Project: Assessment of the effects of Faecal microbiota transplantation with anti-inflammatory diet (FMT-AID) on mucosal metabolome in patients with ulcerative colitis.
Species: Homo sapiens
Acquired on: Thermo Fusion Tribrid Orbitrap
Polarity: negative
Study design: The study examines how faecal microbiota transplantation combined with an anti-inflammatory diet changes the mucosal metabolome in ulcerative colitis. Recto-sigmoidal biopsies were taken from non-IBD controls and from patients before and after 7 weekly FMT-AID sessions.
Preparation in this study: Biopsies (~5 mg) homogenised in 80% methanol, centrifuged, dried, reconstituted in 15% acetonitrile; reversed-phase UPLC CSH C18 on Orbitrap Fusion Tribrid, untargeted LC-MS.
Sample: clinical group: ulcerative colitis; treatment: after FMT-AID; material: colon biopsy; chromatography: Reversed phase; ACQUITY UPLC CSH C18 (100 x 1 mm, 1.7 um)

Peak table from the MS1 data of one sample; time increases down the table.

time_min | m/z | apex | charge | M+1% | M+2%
1.82 | 158.893 | 1.6e4 | - | - | -
1.82 | 206.049 | 1.5e4 | - | - | -
1.82 | 135.014 | 1.5e4 | - | - | -
1.82 | 216.889 | 1.3e4 | - | - | -
1.82 | 199.837 | 1.1e4 | - | - | -
1.82 | 212.857 | 8.0e3 | - | - | -
1.82 | 159.845 | 7.5e3 | - | - | -
1.82 | 210.842 | 6.9e3 | - | - | -
1.85 | 154.919 | 5.5e4 | - | - | -
1.85 | 187.874 | 2.7e4 | - | - | -
1.85 | 181.037 | 1.9e4 | - | - | -
1.85 | 156.916 | 1.7e4 | - | - | -
1.85 | 206.840 | 1.3e4 | - | - | -
1.85 | 197.817 | 9.0e3 | - | - | -
1.85 | 195.820 | 8.8e3 | - | - | -
1.85 | 176.837 | 7.6e3 | - | - | -
1.85 | 281.905 | 6.7e3 | - | - | -
1.85 | 242.176 | 6.4e3 | - | - | -
1.88 | 197.777 | 2.9e4 | - | - | -
1.88 | 135.902 | 2.8e4 | - | - | -
1.88 | 264.074 | 2.8e4 | - | - | -
1.88 | 273.874 | 2.2e4 | - | - | -
1.88 | 91.013 | 2.1e4 | - | - | -
1.88 | 199.900 | 1.6e4 | - | - | -
1.88 | 199.874 | 1.6e4 | - | - | -
1.88 | 222.886 | 1.4e4 | - | - | -
1.88 | 237.936 | 1.3e4 | - | - | -
1.88 | 239.933 | 1.2e4 | - | - | -
1.88 | 209.070 | 1.1e4 | - | - | -
1.88 | 176.884 | 1.1e4 | - | - | -
1.88 | 137.899 | 1.1e4 | - | - | -
1.91 | 441.682 | 6.2e4 | - | - | -
1.91 | 439.685 | 5.4e4 | - | - | -
1.91 | 166.009 | 4.2e4 | - | - | -
1.91 | 443.678 | 3.4e4 | - | - | -
1.91 | 128.019 | 3.0e4 | - | - | -
1.91 | 437.688 | 2.3e4 | - | - | -
1.91 | 128.038 | 2.2e4 | - | - | -
1.91 | 262.929 | 1.9e4 | - | - | -
1.91 | 129.032 | 1.7e4 | - | - | -
1.91 | 243.953 | 1.6e4 | - | - | -
1.91 | 277.770 | 1.6e4 | - | - | -
1.91 | 279.767 | 1.4e4 | - | - | -
1.91 | 227.961 | 1.4e4 | - | - | -
1.91 | 469.713 | 1.2e4 | - | - | -
1.91 | 158.847 | 1.1e4 | - | - | -
1.91 | 467.716 | 1.0e4 | - | - | -
1.91 | 262.765 | 9.8e3 | - | - | -
1.91 | 136.894 | 7.0e3 | - | - | -
1.94 | 226.012 | 5.4e4 | - | - | -
1.94 | 247.965 | 4.4e4 | - | - | -
1.94 | 104.954 | 3.9e4 | - | - | -
1.94 | 163.847 | 3.6e4 | - | - | -
1.94 | 197.803 | 3.5e4 | - | - | -
1.94 | 247.994 | 2.5e4 | - | - | -
1.94 | 279.060 | 2.4e4 | - | - | -
1.94 | 257.078 | 2.3e4 | - | - | -
1.94 | 249.962 | 1.7e4 | - | - | -
1.94 | 241.793 | 1.3e4 | - | - | -
1.94 | 181.837 | 1.3e4 | - | - | -
1.94 | 264.926 | 1.0e4 | - | - | -
1.94 | 315.952 | 1.0e4 | - | - | -
1.97 | 225.897 | 9.7e4 | - | - | -
1.97 | 288.120 | 5.3e4 | 1 | 14 | -
1.97 | 166.924 | 5.2e4 | - | - | -
1.97 | 197.902 | 4.1e4 | - | - | -
1.97 | 161.850 | 4.0e4 | - | - | -
1.97 | 203.844 | 3.2e4 | - | - | -
1.97 | 252.900 | 3.2e4 | - | - | -
1.97 | 247.985 | 2.9e4 | - | - | -
1.97 | 91.013 | 2.7e4 | - | - | -
1.97 | 276.021 | 2.6e4 | - | - | -
1.97 | 179.842 | 2.6e4 | - | - | -
1.97 | 217.120 | 2.3e4 | - | - | -
1.97 | 229.874 | 2.0e4 | - | - | -
1.97 | 272.958 | 1.9e4 | - | - | -
1.97 | 254.897 | 1.7e4 | - | - | -
1.97 | 213.013 | 1.2e4 | - | - | -
1.97 | 267.953 | 1.2e4 | - | - | -
1.97 | 286.882 | 9.9e3 | - | - | -
2.00 | 196.023 | 9.6e4 | - | - | -
2.00 | 220.855 | 9.1e4 | - | - | -
2.00 | 217.866 | 8.9e4 | - | - | -
2.00 | 185.875 | 6.2e4 | - | - | -
2.00 | 222.811 | 5.4e4 | - | - | -
2.00 | 265.851 | 4.9e4 | - | - | -
2.00 | 257.993 | 3.6e4 | - | - | -
2.00 | 296.999 | 3.5e4 | - | - | -
2.00 | 231.881 | 3.2e4 | - | - | -
2.00 | 227.895 | 3.0e4 | - | - | -
2.00 | 267.848 | 2.9e4 | - | - | -
2.00 | 256.822 | 2.6e4 | - | - | -
2.00 | 219.857 | 2.3e4 | - | - | -
2.00 | 187.874 | 1.9e4 | - | - | -
2.00 | 184.879 | 1.7e4 | - | - | -
2.00 | 261.813 | 1.6e4 | - | - | -
2.00 | 348.888 | 1.0e4 | - | - | -
2.00 | 210.982 | 9.8e3 | - | - | -
2.00 | 74.025 | 8.2e3 | - | - | -
2.00 | 348.018 | 8.1e3 | - | - | -
2.00 | 300.903 | 8.0e3 | - | - | -
2.00 | 153.019 | 7.1e3 | - | - | -
2.03 | 219.845 | 5.2e4 | - | - | -
2.03 | 228.846 | 3.9e4 | - | - | -
2.03 | 90.994 | 3.9e4 | - | - | -
2.03 | 221.843 | 3.5e4 | - | - | -
2.03 | 278.829 | 3.4e4 | - | - | -
2.03 | 258.819 | 3.0e4 | - | - | -
2.03 | 289.937 | 2.9e4 | - | - | -
2.03 | 253.827 | 2.9e4 | - | - | -
2.03 | 119.947 | 2.7e4 | - | - | -
2.03 | 263.852 | 2.6e4 | - | - | -
2.03 | 299.829 | 2.6e4 | - | - | -
2.03 | 275.880 | 2.2e4 | - | - | -
2.03 | 233.878 | 1.9e4 | - | - | -
2.03 | 315.834 | 1.7e4 | - | - | -
2.03 | 203.019 | 1.6e4 | - | - | -
2.03 | 163.897 | 1.1e4 | - | - | -
2.03 | 277.877 | 8.9e3 | - | - | -
2.03 | 216.910 | 7.6e3 | - | - | -
2.06 | 245.114 | 5.7e4 | - | - | -
2.06 | 116.035 | 5.2e4 | - | - | -
2.06 | 205.065 | 3.7e4 | - | - | -
2.06 | 208.985 | 2.8e4 | - | - | -
2.06 | 292.926 | 2.8e4 | - | - | -
2.06 | 290.929 | 2.2e4 | - | - | -
2.06 | 232.915 | 1.9e4 | - | - | -
2.06 | 140.994 | 1.4e4 | - | - | -
2.06 | 244.046 | 1.2e4 | - | - | -
2.06 | 258.146 | 1.2e4 | - | - | -
2.09 | 216.985 | 5.5e4 | - | - | -
2.09 | 136.892 | 4.4e4 | - | - | -
2.09 | 187.003 | 2.2e4 | - | - | -
2.09 | 264.981 | 1.8e4 | - | - | -
2.09 | 174.978 | 1.7e4 | - | - | -
2.09 | 211.049 | 1.5e4 | - | - | -
2.09 | 358.047 | 1.3e4 | - | - | -
2.09 | 196.885 | 1.2e4 | - | - | -
2.11 | 242.007 | 5.5e4 | - | - | -
2.11 | 237.995 | 2.8e4 | - | - | -
2.11 | 221.078 | 1.7e4 | - | - | -
2.11 | 172.962 | 1.6e4 | - | - | -
2.11 | 375.026 | 1.1e4 | - | - | -
2.11 | 269.024 | 1.1e4 | - | - | -
2.11 | 295.094 | 8.6e3 | - | - | -
2.11 | 212.981 | 8.1e3 | - | - | -
2.11 | 243.099 | 7.3e3 | - | - | -
2.14 | 271.057 | 1.3e4 | - | - | -
2.14 | 370.996 | 1.3e4 | - | - | -
2.14 | 200.041 | 9.3e3 | - | - | -
2.14 | 326.981 | 7.2e3 | - | - | -
2.17 | 73.029 | 6.1e4 | - | - | -
2.17 | 71.014 | 4.9e4 | - | - | -
2.17 | 185.007 | 3.7e4 | - | - | -
2.17 | 235.040 | 1.7e4 | - | - | -
2.17 | 206.989 | 1.5e4 | - | - | -
2.17 | 161.009 | 1.3e4 | - | - | -
2.17 | 277.022 | 1.0e4 | - | - | -
2.17 | 261.942 | 1.0e4 | - | - | -
2.17 | 175.072 | 9.9e3 | - | - | -
2.17 | 216.945 | 8.9e3 | - | - | -
2.17 | 579.027 | 8.7e3 | - | - | -
2.17 | 201.997 | 8.6e3 | - | - | -
2.17 | 236.969 | 8.3e3 | - | - | -
2.17 | 177.021 | 8.2e3 | - | - | -
2.17 | 312.949 | 8.0e3 | - | - | -
2.17 | 267.025 | 7.9e3 | - | - | -
2.17 | 199.981 | 6.9e3 | - | - | -
2.17 | 142.929 | 6.0e3 | - | - | -
2.20 | 361.089 | 3.9e4 | - | - | -
2.20 | 247.094 | 3.5e4 | - | - | -
2.20 | 91.013 | 2.4e4 | - | - | -
2.20 | 269.053 | 1.8e4 | - | - | -
2.20 | 151.046 | 1.7e4 | - | - | -
2.20 | 200.972 | 1.5e4 | - | - | -
2.20 | 233.947 | 9.0e3 | - | - | -
2.20 | 373.209 | 7.7e3 | - | - | -
2.20 | 276.013 | 6.7e3 | - | - | -
2.20 | 148.044 | 5.4e3 | - | - | -
2.23 | 151.005 | 2.9e4 | - | - | -
2.23 | 126.031 | 2.0e4 | - | - | -
2.23 | 244.962 | 2.0e4 | - | - | -
2.23 | 126.905 | 1.4e4 | - | - | -
2.23 | 250.979 | 1.1e4 | - | - | -
2.23 | 219.081 | 9.5e3 | - | - | -
2.23 | 196.062 | 9.4e3 | - | - | -
2.23 | 388.065 | 8.9e3 | - | - | -
2.23 | 116.914 | 7.4e3 | - | - | -
2.26 | 152.023 | 7.3e4 | - | - | -
2.26 | 182.991 | 5.9e4 | - | - | -
2.26 | 303.060 | 5.4e4 | - | - | -
2.26 | 280.984 | 4.8e4 | - | - | -
2.26 | 250.952 | 4.7e4 | - | - | -
2.26 | 280.069 | 3.6e4 | - | - | -
2.26 | 249.003 | 3.4e4 | - | - | -
2.26 | 325.042 | 3.3e4 | - | - | -
2.26 | 287.001 | 3.1e4 | - | - | -
2.26 | 151.030 | 3.0e4 | - | - | -
2.26 | 270.976 | 2.9e4 | - | - | -
2.26 | 151.029 | 2.8e4 | - | - | -
